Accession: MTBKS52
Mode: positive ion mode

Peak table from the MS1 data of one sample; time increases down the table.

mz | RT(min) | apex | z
111.521 | 11.09 | 2.7e1 | -
633.195 | 11.09 | 1.5e1 | -
114.978 | 11.09 | 6.1e0 | -
469.231 | 11.09 | 6.1e0 | -
102.032 | 11.09 | 4.1e0 | -
308.873 | 11.09 | 3.0e0 | -
115.969 | 11.09 | 2.7e1 | -
100.014 | 11.09 | 9.9e0 | -
176.981 | 11.09 | 5.1e0 | -
184.984 | 11.11 | 2.4e1 | -
635.217 | 11.12 | 1.8e1 | -
494.335 | 11.12 | 9.1e0 | -
102.091 | 11.12 | 4.1e0 | -
522.019 | 11.12 | 3.6e0 | -
128.953 | 11.13 | 3.2e1 | -
637.225 | 11.13 | 6.1e0 | -
617.293 | 11.14 | 2.0e0 | -
101.010 | 11.15 | 6.1e0 | -
114.973 | 11.15 | 6.1e0 | -
109.022 | 11.15 | 5.1e0 | -
102.128 | 11.15 | 4.5e0 | -
582.265 | 11.15 | 2.0e0 | -
633.211 | 11.15 | 1.7e1 | -
112.963 | 11.15 | 1.0e1 | -
602.263 | 11.15 | 6.1e0 | -
130.967 | 11.16 | 2.8e1 | -
289.125 | 11.16 | 3.0e0 | -
102.015 | 11.17 | 5.1e0 | -
141.001 | 11.19 | 2.0e1 | -
453.267 | 11.19 | 4.1e0 | -
111.525 | 11.20 | 2.1e1 | -
273.164 | 11.20 | 6.1e0 | -
638.209 | 11.20 | 2.0e0 | -
127.957 | 11.20 | 2.0e0 | -
505.254 | 11.21 | 2.2e1 | -
114.965 | 11.21 | 8.1e0 | -
634.214 | 11.21 | 5.1e0 | -
102.032 | 11.21 | 4.3e0 | -
102.507 | 11.21 | 3.0e0 | -
523.885 | 11.21 | 2.0e0 | -
497.309 | 11.22 | 6.4e0 | -
109.522 | 11.22 | 6.1e0 | -
100.013 | 11.23 | 1.1e1 | -
100.961 | 11.23 | 5.1e0 | -
112.967 | 11.24 | 1.5e1 | -
110.524 | 11.26 | 5.1e0 | -
109.024 | 11.26 | 4.1e0 | -
526.635 | 11.26 | 4.1e0 | -
184.988 | 11.26 | 2.9e1 | -
130.971 | 11.26 | 2.8e1 | -
108.963 | 11.26 | 2.0e0 | -
335.170 | 11.27 | 5.5e0 | -
102.014 | 11.27 | 4.8e0 | -
355.303 | 11.27 | 4.1e0 | -
1009.497 | 11.28 | 4.1e0 | -
287.132 | 11.28 | 3.0e0 | -
527.251 | 11.29 | 2.2e1 | -
115.967 | 11.29 | 2.0e1 | -
488.259 | 11.30 | 3.6e1 | -
529.276 | 11.30 | 7.1e0 | -
111.982 | 11.31 | 1.8e1 | -
101.509 | 11.31 | 6.1e0 | -
274.873 | 11.31 | 4.1e0 | -
563.184 | 11.31 | 1.2e1 | -
336.264 | 11.32 | 1.3e1 | -
620.250 | 11.32 | 3.0e0 | -
635.216 | 11.33 | 1.2e1 | -
102.129 | 11.33 | 5.5e0 | -
253.065 | 11.33 | 2.0e0 | -
480.311 | 11.36 | 1.9e1 | -
117.962 | 11.36 | 1.4e1 | -
182.977 | 11.37 | 2.0e1 | -
337.270 | 11.37 | 1.2e1 | -
288.126 | 11.37 | 3.0e0 | -
243.893 | 11.37 | 1.0e1 | -
128.949 | 11.38 | 2.0e1 | -
601.257 | 11.38 | 1.1e1 | -
143.963 | 11.39 | 2.5e1 | -
223.993 | 11.39 | 5.1e0 | -
502.313 | 11.39 | 5.1e0 | -
101.004 | 11.39 | 5.1e0 | -
620.258 | 11.39 | 4.1e0 | -
412.218 | 11.40 | 1.5e1 | -
240.096 | 11.40 | 1.0e1 | -
242.896 | 11.40 | 6.1e0 | -
580.270 | 11.41 | 1.6e1 | -
581.289 | 11.41 | 1.2e1 | -
287.120 | 11.41 | 8.1e0 | -
165.989 | 11.42 | 1.0e1 | -
104.105 | 11.43 | 4.1e0 | -
115.966 | 11.44 | 2.1e1 | -
596.322 | 11.44 | 7.1e0 | -
102.508 | 11.44 | 3.0e0 | -
634.181 | 11.45 | 1.1e1 | -
537.308 | 11.46 | 2.3e1 | -
113.018 | 11.46 | 1.6e1 | -
620.258 | 11.46 | 4.1e0 | -
635.204 | 11.47 | 1.6e1 | -
111.983 | 11.47 | 1.3e1 | -
171.999 | 11.47 | 9.3e0 | -
102.129 | 11.47 | 5.1e0 | -
100.011 | 11.48 | 1.5e1 | -
167.987 | 11.48 | 4.1e0 | -
537.297 | 11.48 | 1.3e1 | -
158.006 | 11.48 | 1.1e1 | -
560.198 | 11.48 | 7.1e0 | -
128.956 | 11.49 | 3.3e1 | -
523.280 | 11.49 | 1.0e1 | -
597.313 | 11.50 | 1.7e1 | -
125.968 | 11.50 | 7.1e0 | -
109.023 | 11.50 | 4.1e0 | -
114.013 | 11.51 | 4.1e0 | -
101.073 | 11.52 | 1.1e1 | -
101.509 | 11.53 | 7.4e0 | -
243.882 | 11.53 | 1.1e1 | -
155.996 | 11.53 | 5.1e0 | -
102.126 | 11.53 | 4.1e0 | -
109.098 | 11.53 | 4.1e0 | -
635.206 | 11.54 | 1.1e1 | -
469.136 | 11.54 | 8.1e0 | -
223.995 | 11.54 | 7.1e0 | -
562.282 | 11.54 | 4.1e0 | -
309.029 | 11.54 | 3.0e0 | -
560.195 | 11.55 | 5.1e0 | -
601.267 | 11.55 | 2.5e0 | -
288.132 | 11.56 | 4.1e0 | -
149.945 | 11.56 | 3.0e0 | -
633.189 | 11.57 | 9.1e0 | -
138.998 | 11.57 | 6.1e0 | -
333.251 | 11.58 | 3.4e1 | -
115.970 | 11.58 | 2.5e1 | -
100.015 | 11.58 | 1.1e1 | -
213.897 | 11.58 | 8.8e0 | -
128.952 | 11.59 | 3.2e1 | -
111.520 | 11.59 | 2.7e1 | -
163.991 | 11.59 | 8.1e0 | -
102.030 | 11.59 | 5.1e0 | -
479.302 | 11.59 | 3.4e1 | -
112.519 | 11.59 | 1.8e1 | -
561.180 | 11.59 | 1.3e1 | -
142.993 | 11.59 | 1.1e1 | -
199.992 | 11.59 | 5.1e0 | -
140.999 | 11.60 | 1.4e1 | -
137.965 | 11.60 | 6.1e0 | -
147.969 | 11.60 | 6.1e0 | -
334.248 | 11.61 | 7.1e0 | -
488.241 | 11.62 | 1.7e1 | -
158.006 | 11.62 | 1.1e1 | -
333.243 | 11.64 | 3.1e1 | -
229.054 | 11.64 | 7.1e0 | -
161.993 | 11.64 | 3.0e0 | -
172.998 | 11.64 | 3.0e0 | -
597.300 | 11.65 | 1.3e1 | -
143.962 | 11.66 | 2.6e1 | -
241.886 | 11.67 | 2.1e1 | -
117.965 | 11.67 | 1.2e1 | -
289.635 | 11.67 | 4.1e0 | -
101.007 | 11.67 | 4.1e0 | -
571.197 | 11.67 | 3.0e0 | -
306.881 | 11.67 | 3.0e0 | -
184.990 | 11.68 | 3.0e1 | -
112.521 | 11.68 | 1.6e1 | -
537.312 | 11.68 | 1.4e1 | -
101.011 | 11.68 | 8.0e0 | -
335.161 | 11.68 | 5.5e0 | -
109.527 | 11.68 | 4.1e0 | -
334.257 | 11.69 | 6.1e0 | -
102.123 | 11.69 | 5.8e0 | -
146.983 | 11.69 | 4.1e0 | -
279.231 | 11.70 | 2.9e1 | -
336.272 | 11.70 | 1.3e1 | -
284.900 | 11.70 | 3.0e0 | -
337.281 | 11.70 | 1.8e1 | -
108.515 | 11.70 | 2.0e0 | -
113.016 | 11.71 | 2.0e1 | -
496.334 | 11.71 | 1.5e1 | -
110.523 | 11.71 | 9.7e0 | -
137.967 | 11.71 | 9.1e0 | -
522.300 | 11.72 | 3.6e1 | -
128.956 | 11.72 | 2.8e1 | -
130.970 | 11.72 | 2.6e1 | -
101.073 | 11.72 | 8.8e0 | -
171.139 | 11.73 | 3.0e0 | -
143.965 | 11.74 | 2.6e1 | -
165.990 | 11.74 | 1.5e1 | -
169.983 | 11.75 | 1.2e1 | -
353.276 | 11.75 | 2.8e1 | -
112.963 | 11.75 | 7.4e0 | -
433.234 | 11.76 | 8.1e0 | -
109.972 | 11.76 | 5.1e0 | -
159.964 | 11.77 | 1.4e1 | -
494.345 | 11.78 | 5.1e0 | -
116.974 | 11.78 | 4.1e0 | -
260.901 | 11.78 | 3.0e0 | -
127.967 | 11.79 | 5.1e0 | -
142.959 | 11.81 | 4.3e0 | -
182.955 | 11.81 | 1.0e1 | -
101.972 | 11.81 | 8.1e0 | -
184.988 | 11.82 | 2.5e1 | -
108.966 | 11.82 | 3.0e0 | -
